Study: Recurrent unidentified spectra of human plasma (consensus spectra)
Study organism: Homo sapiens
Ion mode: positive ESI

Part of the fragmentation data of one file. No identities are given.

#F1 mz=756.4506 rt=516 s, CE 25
129.1020: 6, 154.0862: 27, 171.1127: 11, 172.0967: 15, 342.2022: 100, 343.2054: 10, 367.2345: 6, 397.2450: 9, 415.2550: 75, 416.2587: 8, 585.3609: 32, 586.3629: 5, 738.4398: 5, 756.4498: 59

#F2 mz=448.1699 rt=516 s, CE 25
56.0498: 25, 74.0239: 13, 75.0266: 10, 86.0967: 6, 120.0479: 6, 120.0807: 6, 136.0758: 14, 166.0533: 100, 207.1129: 52, 235.1077: 11, 276.1012: 12, 329.1166: 9, 333.1225: 5, 382.1424: 5

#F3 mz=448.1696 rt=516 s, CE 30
56.0498: 32, 74.0240: 25, 75.0267: 15, 86.0968: 11, 120.0812: 18, 136.0759: 25, 149.0272: 8, 165.0695: 8, 166.0534: 100, 207.1130: 69, 235.1079: 9, 265.1185: 8, 276.1014: 15, 329.1164: 7

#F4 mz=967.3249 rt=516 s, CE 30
266.0740: 9, 333.1529: 9, 353.1060: 8, 356.1053: 6, 381.1009: 8, 405.1372: 14, 413.1274: 7, 453.1230: 8, 470.1489: 100, 471.1531: 8, 520.1644: 7, 585.1762: 52, 586.1800: 6, 700.2019: 7

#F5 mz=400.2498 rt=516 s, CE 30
154.0862: 100, 171.1128: 35, 172.0968: 62, 184.1205: 33, 214.1549: 14, 221.1390: 23, 228.1230: 12, 245.1495: 59, 269.1732: 26, 306.1917: 61, 306.6938: 16, 355.1172: 13, 367.2336: 23, 384.2605: 26

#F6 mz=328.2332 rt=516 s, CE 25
70.0653: 17, 84.9598: 15, 89.0598: 37, 133.0860: 33, 183.1492: 21, 226.8940: 11, 236.8784: 15, 254.8885: 22, 263.8656: 12, 263.8904: 40, 263.9066: 11, 264.8730: 100, 282.8834: 78, 283.1755: 13

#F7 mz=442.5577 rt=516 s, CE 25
70.0289: 20, 84.0444: 22, 86.0965: 100, 87.0555: 33, 88.0394: 18, 97.0396: 14, 101.0710: 21, 120.0808: 16, 212.0663: 12, 230.0767: 11, 326.1352: 11, 371.6848: 21, 428.2274: 14, 436.7407: 11

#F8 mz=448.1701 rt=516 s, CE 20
56.0498: 16, 72.0811: 5, 74.0239: 6, 75.0266: 6, 120.0480: 7, 136.0759: 7, 149.0271: 4, 166.0534: 100, 207.1129: 30, 235.1078: 12, 276.1011: 9, 329.1166: 11, 382.1431: 6, 386.1383: 9

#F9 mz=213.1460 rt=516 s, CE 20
84.9591: 30, 102.9698: 10, 125.9858: 10, 131.9294: 23, 143.9964: 21, 149.9400: 100, 149.9606: 17, 167.9507: 12, 167.9713: 15, 169.9326: 10, 172.9769: 13, 173.0005: 18, 190.9876: 9, 213.1462: 70

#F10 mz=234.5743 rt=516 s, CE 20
99.9870: 11, 188.0738: 27, 189.0068: 11, 189.0433: 13, 194.0125: 24, 195.0877: 22, 207.0539: 25, 208.0279: 13, 210.9505: 44, 212.0228: 9, 223.0662: 9, 226.0385: 16, 228.9609: 29, 232.0715: 100

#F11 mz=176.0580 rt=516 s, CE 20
56.9650: 8, 114.9716: 100, 116.9972: 9, 125.0025: 9, 130.0652: 14, 132.0365: 8, 132.9821: 9, 134.0125: 8, 135.0077: 16, 148.0757: 8, 149.0122: 16, 153.0133: 11, 153.9558: 12, 165.0476: 12

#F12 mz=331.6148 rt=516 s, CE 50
56.9649: 26, 138.0662: 45, 144.0367: 75, 149.0822: 34, 166.0448: 100, 194.0797: 48, 195.0878: 54, 254.0811: 47, 255.0401: 25, 269.0556: 73, 273.0504: 24, 287.0661: 30, 307.9753: 23, 325.9858: 24

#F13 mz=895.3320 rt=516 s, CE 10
178.2301: 3, 510.2007: 2, 514.1957: 4, 661.2327: 2, 730.2842: 5, 895.3320: 100

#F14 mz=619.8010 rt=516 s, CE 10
106.0499: 4, 178.2290: 1, 392.2211: 2, 406.2195: 2, 406.7193: 2, 565.2869: 2, 601.3089: 3, 602.3122: 1, 619.8002: 100

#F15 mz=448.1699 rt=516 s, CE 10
56.0496: 7, 120.0479: 5, 132.1019: 5, 166.0533: 100, 207.1130: 5, 235.1077: 9, 329.1164: 10, 382.1435: 9, 386.1378: 27, 387.1408: 5, 416.1707: 6, 439.6576: 8, 440.1589: 5, 448.1698: 63

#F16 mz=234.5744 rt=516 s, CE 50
56.9649: 100, 57.0700: 11, 58.9605: 19, 84.0808: 12, 84.9598: 63, 102.9703: 10, 111.0554: 10, 127.0341: 11, 138.0663: 12, 144.0367: 28, 149.0822: 14, 194.0125: 41, 208.0281: 14, 212.0229: 16

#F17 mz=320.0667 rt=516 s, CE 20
84.9595: 33, 102.9701: 9, 120.9807: 5, 279.0400: 12, 297.0506: 100, 298.0540: 6, 315.0612: 31, 320.0667: 2

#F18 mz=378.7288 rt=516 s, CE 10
306.1918: 6, 306.6934: 1, 369.7233: 9, 370.2251: 3, 378.7286: 100

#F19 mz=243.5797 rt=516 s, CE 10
160.9642: 3, 162.0072: 3, 178.9747: 4, 201.8645: 3, 203.0337: 5, 214.0610: 4, 219.8751: 7, 219.9664: 7, 220.9057: 9, 221.0337: 4, 223.0663: 6, 232.0716: 100, 238.9162: 6, 241.0769: 18

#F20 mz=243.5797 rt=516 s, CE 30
56.9647: 19, 84.9596: 81, 102.9702: 24, 138.0661: 23, 144.0366: 32, 162.0072: 24, 166.0448: 35, 191.8802: 19, 192.9107: 25, 194.0797: 35, 195.0876: 80, 210.9214: 20, 220.9060: 36, 232.0716: 100

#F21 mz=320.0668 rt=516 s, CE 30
84.9595: 100, 102.9701: 27, 120.9807: 15, 138.9912: 2, 279.0401: 2, 297.0507: 18, 315.0613: 5

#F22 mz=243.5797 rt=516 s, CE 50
55.9343: 18, 56.9647: 100, 84.9596: 87, 102.9702: 25, 111.0552: 18, 127.0339: 24, 138.0661: 27, 144.0367: 53, 149.0821: 23, 166.0448: 24, 192.9109: 19, 194.0799: 16, 195.0877: 19, 210.9216: 19

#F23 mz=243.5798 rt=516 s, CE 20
84.9596: 5, 143.9967: 4, 162.0073: 6, 178.9747: 5, 195.0876: 7, 197.1033: 4, 214.0611: 4, 219.8752: 5, 219.9665: 5, 220.9059: 10, 223.0663: 8, 232.0717: 100, 238.9165: 4, 241.0770: 16

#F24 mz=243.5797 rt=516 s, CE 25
84.9596: 15, 162.0073: 9, 178.9748: 7, 192.9106: 5, 195.0876: 20, 197.1032: 6, 201.0714: 5, 219.8752: 8, 219.9665: 6, 220.9059: 14, 223.0663: 10, 232.0716: 100, 238.9164: 6, 241.0770: 17

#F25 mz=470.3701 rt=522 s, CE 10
470.3698: 100

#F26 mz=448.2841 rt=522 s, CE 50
110.0600: 4, 126.0913: 4, 153.1022: 24, 154.0862: 100, 155.0895: 7, 171.1127: 25, 172.0968: 13, 184.1207: 4, 196.1444: 14, 197.1285: 12, 214.1550: 5, 215.1389: 4, 366.2498: 6, 384.2601: 4

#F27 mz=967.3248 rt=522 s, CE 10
148.3645: 1, 967.3246: 100

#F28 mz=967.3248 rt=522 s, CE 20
80.9481: 2, 135.0029: 1, 470.1491: 21, 520.1657: 3, 585.1761: 43, 586.1784: 4, 634.2067: 1, 682.1907: 1, 700.2031: 6, 763.2494: 1, 967.3244: 100

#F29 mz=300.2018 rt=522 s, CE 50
56.9641: 9, 57.0690: 2, 84.9590: 9, 87.0433: 3, 89.0591: 100, 106.0645: 9, 133.0853: 3, 158.9272: 9, 163.8849: 3, 176.9379: 17, 194.9486: 9, 226.8934: 5

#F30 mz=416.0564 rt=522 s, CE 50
70.0651: 2, 84.0807: 2, 110.0713: 12, 120.0032: 100, 237.1022: 5, 240.0243: 3

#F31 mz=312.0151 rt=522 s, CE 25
193.0720: 3, 194.0798: 100, 195.0834: 4, 248.9005: 2

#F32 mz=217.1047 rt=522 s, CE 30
56.9649: 4, 72.0809: 2, 80.9479: 2, 84.9598: 3, 114.9715: 16, 126.0914: 3, 132.9821: 3, 149.0122: 5, 167.0227: 2, 176.9719: 3, 194.9825: 3, 198.1125: 4, 200.1281: 5, 217.1047: 100

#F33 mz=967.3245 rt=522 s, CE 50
155.0426: 29, 227.0637: 34, 238.0797: 93, 249.0480: 38, 262.1160: 30, 266.0746: 71, 284.0852: 100, 333.1531: 71, 353.1065: 43, 367.1222: 77, 396.1009: 25, 413.1276: 79, 453.1224: 30, 470.1490: 55

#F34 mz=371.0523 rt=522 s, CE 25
121.0284: 2, 176.9719: 5, 194.0799: 100, 194.9826: 3, 195.0837: 4, 312.0155: 4, 371.0524: 4

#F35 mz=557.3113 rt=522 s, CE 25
86.0967: 57, 129.1024: 72, 132.1021: 55, 240.1344: 67, 247.1290: 100, 311.1715: 13, 329.1818: 15, 358.1606: 14, 439.2662: 19, 482.7583: 25, 491.7637: 13, 548.3055: 39, 548.8072: 26, 557.3113: 38

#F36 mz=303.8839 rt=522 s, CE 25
208.8831: 3, 226.8936: 100, 227.8944: 3, 249.9096: 8, 253.8807: 5, 254.8886: 4, 257.8765: 2, 280.8678: 14

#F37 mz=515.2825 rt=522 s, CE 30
172.1333: 5, 175.1191: 7, 229.1298: 6, 246.1561: 96, 247.1601: 6, 255.1088: 14, 335.1167: 6, 344.1564: 20, 353.1270: 11, 409.2080: 5, 444.2450: 23, 445.2481: 4, 497.2712: 4, 515.2822: 100

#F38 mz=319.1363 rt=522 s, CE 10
319.1362: 100, 319.2239: 3

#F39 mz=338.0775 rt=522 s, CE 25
84.9592: 58, 102.9698: 18, 120.9804: 10, 143.9964: 12, 162.0070: 30, 163.0024: 13, 163.0386: 7, 194.0795: 16, 195.0877: 6, 279.0399: 10, 297.0505: 100, 298.0542: 5, 315.0612: 28, 315.8856: 9

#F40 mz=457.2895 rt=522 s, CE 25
154.0862: 49, 171.1127: 81, 172.0968: 100, 278.1785: 23, 299.6993: 18, 354.2259: 15, 363.2312: 97, 363.7328: 33, 384.7523: 51, 385.2534: 21, 426.7627: 16, 448.2841: 64, 448.7855: 30, 457.2894: 42

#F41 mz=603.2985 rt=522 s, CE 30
72.0811: 13, 86.0967: 17, 102.0552: 16, 132.1022: 49, 169.0973: 12, 186.1239: 100, 197.0922: 7, 214.1188: 68, 231.0977: 9, 241.0820: 20, 243.1340: 14, 259.0926: 22, 262.2529: 7, 343.1612: 25

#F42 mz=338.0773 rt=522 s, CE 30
84.9592: 100, 102.9698: 30, 120.9804: 18, 143.9965: 8, 162.0070: 20, 163.0024: 8, 163.0386: 5, 194.0795: 12, 195.0877: 4, 270.0360: 3, 279.0399: 5, 297.0505: 45, 315.0611: 13, 315.8857: 6

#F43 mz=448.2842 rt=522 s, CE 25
154.0862: 45, 171.1127: 63, 172.0967: 80, 290.6943: 56, 291.1962: 16, 354.2259: 100, 354.7274: 34, 375.2549: 14, 375.7470: 84, 376.2483: 31, 384.2604: 15, 439.2788: 52, 439.7805: 19, 448.2843: 32

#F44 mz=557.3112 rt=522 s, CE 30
84.0811: 16, 86.0967: 91, 102.0552: 16, 129.1024: 100, 132.1021: 66, 200.1396: 12, 201.1235: 21, 229.1184: 13, 240.1344: 50, 247.1290: 71, 311.1713: 13, 329.1820: 12, 439.2661: 14, 526.2506: 12

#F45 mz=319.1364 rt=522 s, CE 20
261.1308: 2, 319.1362: 100

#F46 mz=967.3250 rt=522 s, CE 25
80.9479: 3, 470.1492: 51, 471.1520: 4, 519.1806: 3, 520.1637: 7, 537.1910: 4, 585.1760: 100, 586.1792: 11, 634.2078: 9, 654.1974: 4, 682.1929: 3, 700.2028: 18, 763.2504: 3, 967.3249: 34

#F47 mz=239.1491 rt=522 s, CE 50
55.0536: 8, 55.9338: 13, 56.9642: 46, 57.0692: 7, 67.0537: 11, 72.9366: 11, 81.0693: 6, 82.0646: 8, 84.0802: 20, 84.9592: 24, 89.0592: 100, 90.9472: 11, 148.1119: 15, 192.9789: 7

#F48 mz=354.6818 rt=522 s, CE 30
72.0810: 25, 84.0810: 20, 102.0551: 6, 115.0867: 7, 120.0809: 14, 129.1024: 100, 130.1056: 5, 141.0660: 35, 159.0765: 19, 187.0714: 12, 217.0820: 6, 245.0769: 12, 246.1813: 22, 276.1707: 14

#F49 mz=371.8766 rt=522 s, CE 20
69.0701: 4, 84.0810: 3, 86.0966: 100, 87.1000: 5, 88.0395: 6, 102.0551: 7, 121.0286: 7, 129.1023: 16, 132.1020: 29, 196.0605: 20, 240.1343: 11, 247.1289: 3, 346.7262: 4, 360.7238: 4

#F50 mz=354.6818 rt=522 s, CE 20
72.0810: 33, 84.0810: 7, 102.0551: 11, 103.0755: 7, 115.0867: 13, 118.0864: 22, 129.1024: 100, 141.0660: 65, 159.0765: 75, 187.0714: 93, 245.0768: 12, 246.1813: 40, 276.1707: 27, 316.1139: 10

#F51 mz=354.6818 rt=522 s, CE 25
72.0811: 25, 84.0810: 12, 102.0551: 8, 115.0868: 9, 118.0864: 8, 120.0809: 9, 129.1024: 100, 141.0660: 45, 159.0766: 33, 187.0714: 28, 245.0770: 14, 246.1813: 32, 276.1707: 21, 309.2789: 5

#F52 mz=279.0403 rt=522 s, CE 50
55.9340: 6, 56.9644: 46, 67.0538: 4, 80.9475: 4, 81.0694: 3, 84.9593: 100, 102.9699: 28, 113.8694: 6, 119.0013: 5, 120.9805: 16, 137.0119: 3, 149.0231: 14, 163.0275: 5, 165.9233: 3

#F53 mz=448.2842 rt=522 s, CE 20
154.0863: 8, 171.1127: 23, 172.0968: 25, 189.1234: 7, 290.6941: 14, 354.2258: 33, 354.7272: 12, 375.7468: 24, 376.2484: 9, 384.2600: 8, 417.7577: 8, 439.2789: 43, 439.7800: 18, 448.2841: 100

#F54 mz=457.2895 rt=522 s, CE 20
154.0863: 5, 171.1128: 15, 172.0968: 22, 363.2312: 21, 363.7328: 7, 371.7444: 5, 384.7523: 12, 385.2538: 5, 426.7629: 12, 427.2648: 5, 448.2842: 48, 448.7855: 19, 449.2868: 5, 457.2894: 100

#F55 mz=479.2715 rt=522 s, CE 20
172.0965: 1, 479.2713: 100

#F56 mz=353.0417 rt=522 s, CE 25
194.0799: 100, 195.0835: 4

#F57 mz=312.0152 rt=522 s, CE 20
194.0798: 100, 195.0833: 4, 248.9005: 6, 266.9111: 5, 288.9283: 4

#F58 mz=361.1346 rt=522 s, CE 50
62.9817: 6, 129.0286: 11, 153.1021: 5, 154.0862: 25, 188.0497: 7, 215.0769: 15, 216.0608: 6, 233.0873: 100, 234.0719: 7, 234.0907: 6, 279.0919: 40, 297.1390: 5, 323.1183: 10, 343.1247: 13

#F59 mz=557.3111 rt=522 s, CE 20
86.0967: 5, 129.1024: 7, 132.1021: 6, 240.1344: 14, 247.1289: 17, 457.2769: 3, 482.7585: 7, 483.2597: 4, 491.7639: 8, 492.2647: 3, 548.3055: 42, 548.8071: 22, 549.3084: 6, 557.3108: 100

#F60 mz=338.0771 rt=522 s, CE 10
143.9964: 7, 162.0069: 19, 163.0022: 7, 180.0174: 3, 194.0794: 10, 279.0399: 11, 297.0504: 100, 297.8752: 5, 298.0539: 4, 314.0258: 4, 315.0610: 26, 315.8855: 15, 320.0662: 6, 338.0771: 19
